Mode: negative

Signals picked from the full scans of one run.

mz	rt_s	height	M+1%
1282.014	155	1.9e1	-
527.946	155	1.7e1	-
506.943	156	4.3e1	-
247.839	156	1.9e1	-
184.866	156	1.4e1	-
183.012	156	1.0e1	-
505.949	156	4.4e1	-
458.947	156	3.9e1	-
475.990	157	1.8e1	-
116.929	158	2.0e1	-
611.145	159	1.6e1	-
114.056	159	1.5e1	-
669.095	159	4.4e1	-
108.020	159	2.1e1	-
441.938	160	4.3e1	-
465.960	160	3.4e1	-
589.047	160	5.3e1	-
109.030	160	2.8e1	-
545.054	160	2.0e1	-
633.125	160	1.2e1	-
101.026	160	5.7e0	-
146.941	162	6.1e0	-
421.137	162	4.6e1	-
612.141	162	9.1e0	-
112.979	162	4.1e0	-
218.103	163	4.7e1	-
102.947	163	1.6e1	-
114.948	164	3.0e0	-
183.015	164	2.1e1	-
137.008	165	5.3e1	-
121.028	165	5.1e0	-
132.876	165	5.5e0	-
635.174	166	2.7e1	-
295.998	166	2.6e1	-
280.964	166	1.6e1	-
160.041	166	1.5e1	-
125.875	166	5.5e0	-
611.145	166	2.6e1	-
270.943	166	9.1e0	-
385.117	166	5.1e0	-
162.894	167	8.1e0	-
570.046	169	6.1e0	-
387.940	170	2.4e1	-
579.000	172	5.1e1	-
961.179	172	4.1e1	-
531.003	172	3.6e1	-
580.016	172	2.9e1	-
560.036	172	1.5e1	-
531.995	173	8.1e0	-
186.860	173	9.7e0	-
368.993	174	9.1e0	-
116.930	174	1.6e1	-
115.922	175	6.1e0	-
593.171	175	4.7e1	-
422.022	175	2.8e1	-
374.037	175	1.9e1	-
132.868	175	8.8e0	-
102.948	176	1.3e1	-
602.102	176	4.1e0	-
569.180	177	2.8e1	-
570.076	177	1.1e1	-
359.011	178	1.5e1	-
513.168	178	5.3e1	-
259.008	178	2.6e1	-
183.015	178	1.7e1	-
979.207	178	4.1e0	-
479.098	179	3.5e1	-
781.081	179	1.0e1	-
306.082	179	1.0e1	-
162.839	179	9.5e0	-
112.986	179	7.1e0	-
549.059	180	3.9e1	-
170.830	180	4.1e0	-
1154.414	180	8.1e0	-
611.138	181	1.6e1	-
173.870	182	1.0e1	-
161.903	182	4.1e0	-
132.866	183	7.1e0	-
146.939	184	9.8e0	-
101.939	184	6.1e0	-
102.948	185	1.3e1	-
374.045	186	1.7e1	-
430.137	186	2.1e1	-
116.926	186	1.9e1	-
306.069	187	9.1e0	-
520.958	187	5.3e1	-
843.095	187	5.0e1	-
490.012	187	4.1e1	-
514.967	187	2.8e1	-
206.967	187	1.0e1	-
442.021	187	8.1e0	-
259.015	188	4.0e1	-
761.129	188	3.6e1	-
570.929	188	2.2e1	-
1013.237	188	4.9e1	51
768.157	189	2.6e1	-
511.109	189	2.0e1	-
448.014	189	1.1e1	-
118.999	189	5.1e0	-
565.051	189	5.1e0	-
377.049	190	5.6e1	-
101.023	190	1.5e1	-
430.129	191	2.5e1	-
102.947	191	1.5e1	-
495.077	192	1.7e1	-
496.079	192	1.7e1	-
102.950	192	1.3e1	-
134.986	192	8.1e0	-
401.028	192	3.0e0	-
223.061	192	2.6e1	-
153.018	192	1.8e1	-
514.117	192	1.2e1	-
373.043	193	2.0e1	-
613.161	193	1.9e1	-
146.941	193	1.0e1	-
412.123	193	3.3e1	-
498.113	193	2.0e1	-
600.081	193	1.2e1	-
485.144	193	8.1e0	-
135.045	194	5.4e1	-
203.082	194	4.7e1	-
421.041	194	3.2e1	-
690.156	194	9.1e0	-
681.076	194	4.1e0	-
429.137	195	2.7e1	-
413.140	195	8.6e0	-
193.049	195	4.9e1	-
582.000	196	5.1e0	-
483.042	197	4.8e1	-
645.098	197	2.7e1	-
103.919	197	8.1e0	-
160.045	197	4.1e0	-
137.009	198	4.6e1	-
749.212	198	2.7e1	-
183.017	198	1.6e1	-
412.129	198	3.7e1	-
767.134	198	3.4e1	-
178.979	198	1.4e1	-
103.928	198	4.1e0	-
208.062	199	3.0e1	-
519.017	199	2.9e1	-
484.048	200	2.1e1	-
421.034	200	6.1e0	-
484.058	201	2.8e1	-
784.144	201	2.7e1	-
226.877	202	2.4e1	-
1076.121	202	1.1e1	-
907.245	202	3.1e1	-
643.980	202	2.9e1	-
575.053	202	2.7e1	-
1031.281	203	5.5e1	-
563.037	203	2.5e1	-
619.981	203	1.7e1	-
1139.097	203	2.9e1	-
512.070	203	1.6e1	-
642.977	204	5.5e1	-
179.882	204	2.2e1	-
274.989	204	3.3e1	-
654.148	204	2.6e1	-
152.899	204	2.0e1	-
345.915	205	2.7e1	-
311.920	205	9.1e0	-
445.038	206	4.4e1	-
730.211	206	4.7e1	-
138.029	206	3.3e1	-
653.078	206	2.6e1	-
931.121	206	2.5e1	-
190.049	208	5.4e1	-
556.025	208	8.1e0	-
132.869	208	6.1e0	-
784.145	209	3.8e1	-
136.041	209	3.9e1	-
483.053	209	3.4e1	-
102.950	209	1.2e1	-
161.049	209	8.1e0	-
146.933	210	6.1e0	-
520.030	210	6.1e0	-
270.859	210	3.0e0	-
135.048	211	1.0e1	-
465.072	211	1.0e1	-
461.161	211	8.1e0	-
178.974	211	6.1e0	-
429.138	212	3.2e1	-
637.154	212	1.2e1	-
514.089	212	5.1e0	-
137.009	212	5.8e1	-
247.060	212	4.9e1	-
144.047	212	3.3e1	-
127.869	212	1.0e1	-
385.119	213	3.1e1	-
420.030	213	1.1e1	-
455.089	214	4.3e1	-
818.209	214	1.2e1	-
172.858	214	6.1e0	-
855.137	214	5.1e0	-
609.167	215	3.8e1	-
102.948	215	2.1e1	-
547.157	215	1.5e1	-
100.932	215	8.1e0	-
183.015	215	2.3e1	-
523.064	215	1.9e1	-
1216.369	215	5.1e0	-
135.044	216	1.6e1	-
452.061	216	8.1e0	-
351.122	216	5.3e1	-
450.035	216	1.2e1	-
443.115	216	1.1e1	-
229.023	216	8.1e0	-
406.043	216	8.1e0	-
493.101	217	4.7e1	-
175.063	217	1.6e1	-
1377.506	217	7.1e0	-
784.140	217	2.7e1	-
491.115	217	1.0e1	-
1376.957	217	8.1e0	-
103.921	217	7.2e0	-
480.068	219	3.9e1	-
480.060	220	4.7e1	-
125.874	220	1.0e1	-
1153.297	220	6.1e0	-
372.040	221	3.6e1	-
1697.053	221	5.1e0	-
581.176	222	2.9e1	-
340.106	222	1.8e1	-
225.069	222	1.7e1	-
747.240	222	5.1e0	-
183.016	222	1.9e1	-
141.867	223	3.0e0	-
162.982	223	1.1e1	-
373.040	224	7.1e0	-
132.870	224	6.3e0	-
807.188	224	4.3e1	-
858.116	224	2.5e1	-
826.106	224	1.2e1	-
809.156	225	2.2e1	-
864.101	225	2.1e1	-
483.117	225	1.8e1	-
871.111	225	1.7e1	-
1135.319	225	1.4e1	-
763.174	225	4.4e1	-
1140.246	225	2.8e1	-
1138.195	225	2.7e1	-
117.933	225	7.1e0	-
847.135	225	7.1e0	-
493.112	227	2.4e1	-
922.035	228	4.5e1	52
183.010	228	1.7e1	-
226.877	228	1.2e1	-
195.032	228	8.5e0	-
526.043	230	4.7e1	-
1204.274	230	1.8e1	-
882.148	230	1.4e1	-
162.840	230	1.0e1	-
1208.270	230	5.8e1	-
896.101	230	5.5e1	-
389.122	230	3.9e1	-
866.151	230	3.3e1	-
520.001	230	3.2e1	-
113.024	230	2.7e1	-
305.968	230	2.4e1	-
813.323	230	2.3e1	-
134.868	230	1.3e1	-
172.829	230	7.8e0	-
485.039	231	4.6e1	-
842.201	231	2.6e1	-
1242.247	231	2.6e1	-
864.150	231	2.6e1	-
193.049	231	2.3e1	-
601.096	231	1.6e1	-
868.132	231	1.5e1	-
510.986	231	5.0e1	-
173.083	231	3.7e1	-
447.058	231	3.2e1	-
970.066	231	3.0e1	-
805.200	231	2.5e1	-
512.977	231	2.3e1	-
515.075	231	2.3e1	-
474.099	231	1.9e1	-
474.002	231	1.5e1	-
739.197	232	4.6e1	-
517.178	232	3.5e1	-
717.094	233	1.9e1	-
347.998	234	8.1e0	-
512.058	234	3.6e1	-
514.061	234	1.6e1	-
527.047	235	3.2e1	-
519.033	235	2.7e1	-
486.111	235	2.7e1	-
541.018	235	1.8e1	-
115.920	235	1.1e1	-
918.174	235	4.1e1	-
857.157	235	3.6e1	-
1002.179	235	3.5e1	-
345.913	235	2.8e1	-
152.895	235	2.6e1	-
671.085	235	1.9e1	-
498.073	235	1.9e1	-
532.127	235	1.6e1	-
863.164	236	5.4e1	-
891.165	236	5.1e1	-
577.979	236	4.2e1	-
571.985	236	3.6e1	-
971.137	236	2.7e1	-
285.908	236	2.1e1	-
399.171	236	1.8e1	-
526.036	236	2.7e1	-
893.160	236	2.1e1	-
311.922	236	2.0e1	-
491.048	236	1.8e1	-
372.037	238	3.2e1	-
151.039	238	1.2e1	-
295.080	239	5.0e1	-
447.049	239	4.2e1	-
794.204	239	3.7e1	-
132.866	239	9.1e0	-
427.094	240	5.7e1	-
823.151	240	4.2e1	-
438.027	240	2.6e1	-
232.038	240	2.3e1	-
1255.310	240	1.1e1	-
121.029	240	2.3e1	-
836.356	241	4.9e1	-
727.238	241	4.5e1	34
487.120	242	5.3e1	-
829.309	242	3.7e1	-
161.045	242	2.8e1	-
435.216	242	2.7e1	-
153.091	242	2.5e1	-
134.864	242	1.2e1	-
538.085	242	1.0e1	-
650.099	242	4.3e1	-
992.343	242	3.9e1	-
493.943	242	2.7e1	-
605.087	242	2.5e1	-
548.031	242	1.3e1	-
136.862	242	7.1e0	-
495.940	243	2.8e1	-
1008.381	243	7.6e0	-
739.218	243	2.0e1	-
183.013	243	1.9e1	-
491.136	245	1.7e1	-
611.162	245	9.1e0	-
115.921	245	7.1e0	-
784.129	245	1.6e1	-
507.170	245	8.5e0	-
593.169	245	7.1e0	-
447.193	245	7.1e0	-
747.232	246	2.9e1	-
727.236	246	1.3e1	-
747.249	246	3.0e1	-
434.215	246	1.2e1	-
840.277	246	4.1e0	-
160.846	247	7.1e0	-
477.054	247	4.6e1	-
683.265	247	1.7e1	-
178.977	247	8.1e0	-
134.989	248	1.3e1	-
381.088	248	1.1e1	-
1395.260	248	1.2e1	-
206.966	248	1.1e1	-
118.993	248	8.1e0	-
649.166	249	4.1e1	-
267.089	249	3.8e1	-
492.103	249	3.6e1	-
162.982	249	1.0e1	-
825.236	249	3.7e1	-
481.058	250	2.4e1	-
478.061	250	1.4e1	-
667.181	250	2.7e1	-
581.188	250	1.4e1	-
170.831	251	1.0e1	-
145.930	251	5.8e0	-
756.216	251	1.7e1	-
675.134	251	8.1e0	-
362.990	251	7.1e0	-
137.009	252	5.6e1	-
659.114	252	4.1e1	-
660.096	252	1.0e1	-
538.182	252	5.1e0	-
534.165	252	4.3e1	-
769.202	253	4.5e1	43
477.061	253	2.8e1	-
731.196	253	1.2e1	-
799.299	253	5.1e0	-
777.254	254	1.7e1	-
369.092	254	2.9e1	-
747.244	254	2.0e1	-
134.988	254	1.2e1	-
692.059	255	4.1e1	-
132.866	255	7.1e0	-
646.064	256	2.7e1	-
694.074	256	1.8e1	-
160.039	256	4.9e1	-
609.198	256	1.4e1	-
811.281	256	6.1e0	-
161.043	257	4.0e1	-
611.134	257	2.2e1	-
460.139	257	2.0e1	-
697.149	257	5.7e1	-
447.984	257	3.9e1	-
